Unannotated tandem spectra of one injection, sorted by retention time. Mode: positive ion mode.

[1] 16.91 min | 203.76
strong (>30%): 118.977 133.108 136.979 147.029 159.119 161.169 162.159 175.147 176.123 185.030 186.035
medium (5-30%): 125.909 188.151 189.012

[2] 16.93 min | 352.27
strong (>30%): 130.045 334.070 334.992
medium (5-30%): 246.174 287.957 289.268 290.214 306.247 307.099 316.102
weak (<5%): 324.222

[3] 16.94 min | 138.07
strong (>30%): 95.944 96.948
medium (5-30%): 91.999 92.983 94.047 94.934 110.031 111.026 119.901 120.983

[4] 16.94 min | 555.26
strong (>30%): 289.122 537.110
medium (5-30%): 409.074 493.193 509.189 519.016 536.334
weak (<5%): 501.093 511.285 520.073 538.316

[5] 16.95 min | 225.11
strong (>30%): 164.077 164.999 178.023 206.081 207.056
medium (5-30%): 163.023 172.058 173.110 177.023 178.996
weak (<5%): 152.050

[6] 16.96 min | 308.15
strong (>30%): 204.006 218.007 232.076
medium (5-30%): 113.943 242.165 243.123 262.049 266.039 289.056 290.127 291.022
weak (<5%): 222.095

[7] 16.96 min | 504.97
strong (>30%): 486.153 487.061
medium (5-30%): 224.821 377.111 445.101 458.341 459.114 460.242 461.093 468.207 469.110 473.235
weak (<5%): 422.293 441.322

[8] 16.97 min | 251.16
strong (>30%): 207.087 233.063
medium (5-30%): 179.003 189.243 191.152 193.072 195.015 200.098 201.069 202.149 205.216 209.069 215.180 223.150

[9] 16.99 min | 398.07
strong (>30%): 252.067 379.997
medium (5-30%): 160.019 161.997 190.111 191.140 200.174 202.174 253.088 292.095 317.974 353.027 379.040 381.027

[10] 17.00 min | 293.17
strong (>30%): 247.065 275.099
medium (5-30%): 205.098 215.179 219.101 220.098 221.131 229.085 232.010 233.098 251.006 257.177 265.136 276.024

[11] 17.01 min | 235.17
strong (>30%): 191.017 217.158
medium (5-30%): 165.025 175.035 177.124 179.078 188.966 192.953 207.105
weak (<5%): 199.004

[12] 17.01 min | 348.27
strong (>30%): 330.107 330.964
medium (5-30%): 220.278 289.124 302.141 303.031 304.013 306.159 312.185 316.072
weak (<5%): 286.237 320.133

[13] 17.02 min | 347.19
strong (>30%): 329.078
medium (5-30%): 283.065 287.065 289.117 301.042 303.119 311.163 319.038 328.195
weak (<5%): 219.137 220.087 259.281 273.188 330.129

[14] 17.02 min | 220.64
strong (>30%): 193.022 202.026 202.983 205.025
medium (5-30%): 150.989 161.163 163.136 165.042 175.024 176.070 177.051 177.989 179.092 192.042

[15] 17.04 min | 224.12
strong (>30%): 162.989 164.027 205.042 206.057
medium (5-30%): 172.015 173.072 176.964 178.068

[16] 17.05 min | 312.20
strong (>30%): 267.038 294.156
medium (5-30%): 217.195 230.063 252.063 256.057 266.077 270.215 276.100 282.111 284.171 295.222
weak (<5%): 258.056 267.988

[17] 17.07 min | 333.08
strong (>30%): 333.084
medium (5-30%): 287.167 315.125
weak (<5%): 205.097 259.058 269.087 271.139 273.118 289.142 296.144 297.052 305.082 314.285

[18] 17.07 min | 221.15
strong (>30%): 203.072
medium (5-30%): 93.927 136.979 159.126 161.084 163.052 164.968 175.157 177.129 178.032 179.141 185.071 193.059 204.206

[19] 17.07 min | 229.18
strong (>30%): 193.043 211.029
medium (5-30%): 175.033 187.086 201.113
weak (<5%): 183.117

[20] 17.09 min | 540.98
strong (>30%): 522.876
medium (5-30%): 476.973 496.045 497.102 504.133 504.962 521.982 523.427
weak (<5%): 494.796

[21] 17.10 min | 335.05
strong (>30%): 220.904 317.068
medium (5-30%): 276.921 289.159 299.131 316.071

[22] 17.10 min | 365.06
strong (>30%): 347.006
medium (5-30%): 219.010 220.042 319.074 329.039 346.171
weak (<5%): 236.979 305.088

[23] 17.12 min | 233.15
strong (>30%): 173.039 187.149 191.054 215.116
medium (5-30%): 137.015 149.036 159.112 163.074 171.198 174.999 177.102 189.095 197.085 205.075

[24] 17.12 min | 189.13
strong (>30%): 161.011 171.057
medium (5-30%): 143.056 147.005

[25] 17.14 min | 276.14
strong (>30%): 258.108 276.141
medium (5-30%): 174.174 186.030 189.977 216.127 230.088 231.951 234.085 240.068 248.018 257.130 259.158
weak (<5%): 187.864

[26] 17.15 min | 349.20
strong (>30%): 331.048
medium (5-30%): 251.060 285.151 289.066 303.165 313.075 330.093
weak (<5%): 321.213 332.022

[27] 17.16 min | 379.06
strong (>30%): 251.114 361.063
medium (5-30%): 201.125 233.042 235.068 251.988 297.126 315.085 329.088 333.069 334.123 335.102 343.136 360.128

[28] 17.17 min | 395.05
strong (>30%): 377.116
medium (5-30%): 158.991 201.138 249.086 266.963 331.132 332.945 349.100 359.033 376.196 378.069
weak (<5%): 217.074 350.148 366.891

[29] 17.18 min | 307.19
strong (>30%): 289.101
medium (5-30%): 229.071 243.050 245.044 247.113 261.078 271.086 279.168 290.118
weak (<5%): 233.277

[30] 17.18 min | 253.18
strong (>30%): 235.089
medium (5-30%): 163.003 179.215 181.075 193.230 203.099 207.115 208.070 211.101 217.165 225.061
weak (<5%): 165.050 175.129 195.082

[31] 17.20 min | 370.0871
strong (>30%): 139.001 351.174 352.151 352.779
medium (5-30%): 187.049 306.276 307.149 309.105 324.177 325.065 333.115 334.207 335.052 341.087

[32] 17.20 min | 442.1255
strong (>30%): 378.927 396.759 423.128 424.108
medium (5-30%): 315.071 364.165 397.299 398.204 405.188 406.166 407.219 425.175
weak (<5%): 373.034 381.731

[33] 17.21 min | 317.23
strong (>30%): 299.154
medium (5-30%): 257.174 271.117 281.059 289.177
weak (<5%): 261.029

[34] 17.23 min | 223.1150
strong (>30%): 163.071 177.062 205.050
medium (5-30%): 172.127
weak (<5%): 151.013

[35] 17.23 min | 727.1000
strong (>30%): 374.939
medium (5-30%): 247.175 663.250 680.914 683.464 690.356 690.943 708.197 709.027 710.024

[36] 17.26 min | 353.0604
strong (>30%): 335.071
medium (5-30%): 253.072 307.157 317.143 334.103
weak (<5%): 139.048 289.113 311.232 336.003

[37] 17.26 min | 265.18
strong (>30%): 205.134 247.127
medium (5-30%): 219.060 222.901 229.009 237.085
weak (<5%): 187.098 191.066

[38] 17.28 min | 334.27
strong (>30%): 270.134 298.128 316.094
medium (5-30%): 269.114 317.113
weak (<5%): 280.153 288.176

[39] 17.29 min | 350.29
strong (>30%): 332.151 333.142
medium (5-30%): 191.131 205.071 222.080 286.233 287.049 290.116 304.251 305.185 314.175 315.114
weak (<5%): 229.113 293.149

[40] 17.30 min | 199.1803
strong (>30%): 157.049 171.217 180.987
medium (5-30%): 99.970 107.046 122.099 140.120 143.179 147.132 149.187 153.018 155.092 182.024 184.096

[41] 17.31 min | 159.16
strong (>30%): 102.018
medium (5-30%): 103.051 116.022

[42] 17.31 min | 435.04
strong (>30%): 307.105 417.110
medium (5-30%): 245.064 389.101 399.150 416.159

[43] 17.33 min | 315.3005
strong (>30%): 158.149 159.095 298.148
medium (5-30%): 270.098 271.089 288.173 299.046
weak (<5%): 175.090

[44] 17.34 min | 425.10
strong (>30%): 379.100 397.164 398.102 407.040
medium (5-30%): 361.076 363.110 378.182 380.139 381.124 382.191 389.147 392.314 393.126 406.143

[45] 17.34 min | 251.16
strong (>30%): 233.089
medium (5-30%): 109.029 173.176 175.018 179.116 189.094 191.078 193.163 201.190 205.028 209.086 215.133 222.915

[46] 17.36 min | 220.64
strong (>30%): 193.107 202.056 203.094
medium (5-30%): 93.987 161.080 165.024 174.196 175.056 175.961 177.040 178.029 178.922 192.095 204.100

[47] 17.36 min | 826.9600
strong (>30%): 808.140 809.246
medium (5-30%): 378.976 626.319 764.274 765.683 766.227 772.865 781.538 782.330 790.382 791.306 794.761 804.265

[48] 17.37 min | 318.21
strong (>30%): 272.143 300.148
medium (5-30%): 148.987 149.979 176.038 212.271 254.171 258.204 262.195 301.095
weak (<5%): 175.067 271.161 281.996 290.171

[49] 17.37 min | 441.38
strong (>30%): 423.167 424.062
medium (5-30%): 313.065 367.139 377.118 381.024 395.183 396.315 397.157 405.197 412.909
weak (<5%): 359.073 361.293 384.951

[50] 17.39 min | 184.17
strong (>30%): 112.033
medium (5-30%): 109.960 124.035 127.968 166.123
weak (<5%): 141.981

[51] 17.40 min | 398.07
strong (>30%): 379.966
medium (5-30%): 236.135 252.183 352.201 379.208
weak (<5%): 354.081 380.756

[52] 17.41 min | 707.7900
strong (>30%): 671.232 689.138 690.278
medium (5-30%): 549.997 570.538 603.354 632.966 644.928 653.202 654.066 663.397 667.504 674.955 688.435

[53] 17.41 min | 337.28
strong (>30%): 180.024 319.150
medium (5-30%): 273.220 291.147 301.097 320.128
weak (<5%): 277.100 293.146

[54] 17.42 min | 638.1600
strong (>30%): 602.302 603.235 619.248 620.209
medium (5-30%): 469.156 479.983 533.097 575.251 592.233 594.281 595.378 598.217 601.252 621.079

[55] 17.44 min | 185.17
strong (>30%): 112.031 112.981 167.123
medium (5-30%): 69.911 125.015 128.019 128.959 166.070
weak (<5%): 110.004 142.992

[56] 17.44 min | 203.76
strong (>30%): 125.988 156.966 161.017 167.941 175.031 185.079 185.972
medium (5-30%): 122.000 133.001 145.171 147.132 158.102 161.965 176.029

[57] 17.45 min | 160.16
strong (>30%): 102.979 103.937
medium (5-30%): 101.981 118.032
weak (<5%): 117.094 141.924

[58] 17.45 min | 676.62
strong (>30%): 658.126 659.164
medium (5-30%): 409.990 466.221 519.262 577.279 595.132 614.787 623.161 630.262 632.215 640.073 641.246 654.707

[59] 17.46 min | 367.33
strong (>30%): 184.169 349.071
medium (5-30%): 321.142 331.196 350.062
weak (<5%): 307.197 339.212

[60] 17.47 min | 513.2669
strong (>30%): 241.030 295.099 495.067
medium (5-30%): 205.139 296.196 441.206 477.045
weak (<5%): 449.174 453.358

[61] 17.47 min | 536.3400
strong (>30%): 473.179
medium (5-30%): 273.153 401.081 455.330 500.974 518.104 519.184

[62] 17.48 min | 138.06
strong (>30%): 95.997 96.942 110.031
medium (5-30%): 68.880 81.998 95.008 120.016 121.031
weak (<5%): 94.066

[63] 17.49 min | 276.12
strong (>30%): 258.062
medium (5-30%): 186.157 202.154 214.044 215.092 216.094 220.103 230.007 232.272 234.134 240.042 246.121 248.233 259.157

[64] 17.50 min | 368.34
strong (>30%): 184.150 185.153 350.075 351.101
medium (5-30%): 304.162 305.133 308.298 323.025 324.894 333.164
weak (<5%): 241.032 322.154 324.160 332.021

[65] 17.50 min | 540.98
strong (>30%): 522.914
medium (5-30%): 477.145 495.382 497.291 504.979 521.951
weak (<5%): 413.103

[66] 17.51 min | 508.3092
strong (>30%): 473.120 490.147 491.089
medium (5-30%): 436.154 445.178 448.294 455.090 462.026 463.352 464.178 472.140 488.454
weak (<5%): 380.240

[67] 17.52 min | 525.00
strong (>30%): 489.166 506.213 507.144
medium (5-30%): 460.153 460.855 461.357 462.183 463.104 479.200 480.939 488.540 508.137
weak (<5%): 379.164 480.372

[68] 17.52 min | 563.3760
strong (>30%): 563.370
medium (5-30%): 545.169
weak (<5%): 308.191 429.157 435.078 436.171 447.213 505.249 517.016 518.083 519.045 527.053 528.087 546.267

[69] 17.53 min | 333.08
strong (>30%): 315.084
medium (5-30%): 269.167 271.149 273.098 287.095 297.102 305.097 314.175
weak (<5%): 251.129

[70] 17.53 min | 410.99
strong (>30%): 392.171 393.010
medium (5-30%): 265.146 283.117 287.049 304.102 305.223 347.314 365.223 367.151 374.249 375.064 383.026 393.936

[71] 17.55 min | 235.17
strong (>30%): 179.043 217.058
medium (5-30%): 107.012 150.928 165.061 175.068 177.046 189.096 191.028 193.034 199.108 207.041
weak (<5%): 147.076 163.212

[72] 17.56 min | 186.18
strong (>30%): 111.998 113.005 113.987 168.034
medium (5-30%): 69.991 71.006 111.014 125.956 129.053 130.056 142.984 143.992 166.165 171.146

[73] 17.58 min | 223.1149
strong (>30%): 162.949 177.011 205.025
medium (5-30%): 172.043
weak (<5%): 181.059

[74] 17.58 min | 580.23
strong (>30%): 561.261 562.075 563.012
medium (5-30%): 183.996 479.219 517.250 520.155 526.306 535.268 536.078 543.878 545.418 570.464 571.707

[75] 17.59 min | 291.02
strong (>30%): 145.025 163.094 273.028
medium (5-30%): 94.982 134.960 163.979 208.902 231.027 235.119 244.188 245.055 247.009 255.123 272.176

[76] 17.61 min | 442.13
strong (>30%): 396.919 424.113
medium (5-30%): 379.018 395.377 396.068 406.119 423.165 425.103

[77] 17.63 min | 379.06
strong (>30%): 251.071 361.053
medium (5-30%): 159.150 201.135 202.120 203.106 233.230 252.067 315.131 328.984 333.032 335.121 343.182 360.237

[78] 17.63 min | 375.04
strong (>30%): 247.020 357.191
medium (5-30%): 149.030 207.114 315.040 329.119 339.213 356.194

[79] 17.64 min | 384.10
strong (>30%): 366.209 367.179
medium (5-30%): 294.176 305.354 306.152 321.163 338.183 339.198 340.219 348.197 348.820 354.007 356.031 365.255

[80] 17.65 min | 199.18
strong (>30%): 180.971
medium (5-30%): 80.977 96.962 120.918 137.056 139.098 143.101 152.986 154.941 156.886 163.142 171.006 182.014 184.168

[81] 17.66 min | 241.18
strong (>30%): 223.047
medium (5-30%): 163.039 194.993 205.092 213.063
weak (<5%): 199.028

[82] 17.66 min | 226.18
strong (>30%): 128.144 130.116 208.037
medium (5-30%): 96.918 209.254
weak (<5%): 180.130 181.961

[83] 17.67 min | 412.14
strong (>30%): 348.786 366.752 394.131
medium (5-30%): 290.825 366.032 376.099 377.225 393.348 395.004
weak (<5%): 338.241 352.354 353.357 392.819

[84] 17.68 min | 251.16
strong (>30%): 233.086
medium (5-30%): 175.127 176.946 189.196 191.051 194.997 201.138 202.131 205.026 209.148 215.212 223.166
weak (<5%): 109.042 161.124

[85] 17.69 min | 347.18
strong (>30%): 329.084
medium (5-30%): 220.112 283.181 287.003 301.105 303.207 311.129
weak (<5%): 219.153 319.130 330.052

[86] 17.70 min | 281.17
strong (>30%): 263.059
medium (5-30%): 193.179 221.090 235.115 237.077 245.069 253.138
weak (<5%): 207.101

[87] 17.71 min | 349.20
strong (>30%): 331.113
medium (5-30%): 151.045 163.070 203.176 221.186 285.169 289.139 290.968 303.061 313.090 321.033
weak (<5%): 222.093 287.229

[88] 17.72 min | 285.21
strong (>30%): 267.039
medium (5-30%): 197.049 225.063 238.995 249.140 257.057 267.996
weak (<5%): 241.218 243.046

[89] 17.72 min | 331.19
strong (>30%): 313.025
medium (5-30%): 271.130 285.131 287.032 289.123 295.143
weak (<5%): 267.061 303.135

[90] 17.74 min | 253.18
strong (>30%): 235.150
medium (5-30%): 106.985 124.951 149.054 177.131 181.041 193.040 196.985 203.224 207.155 210.996 217.069 219.188 225.021

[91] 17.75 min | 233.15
strong (>30%): 108.921 187.099 191.073 205.108 215.026
medium (5-30%): 123.003 136.822 159.053 161.204 163.149 173.159 175.119 177.115 189.115

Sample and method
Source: Ircinia campana
Instrument: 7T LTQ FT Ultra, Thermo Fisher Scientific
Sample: setting: near-shore hard bottom reef; method: reverse phase LC, positive ESI, FT-ICR; material: seawater dissolved organic matter extract; treatment: exhalent seawater
Study: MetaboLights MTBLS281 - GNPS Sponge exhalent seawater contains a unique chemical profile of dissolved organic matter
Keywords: Coral reef sea water
Accession: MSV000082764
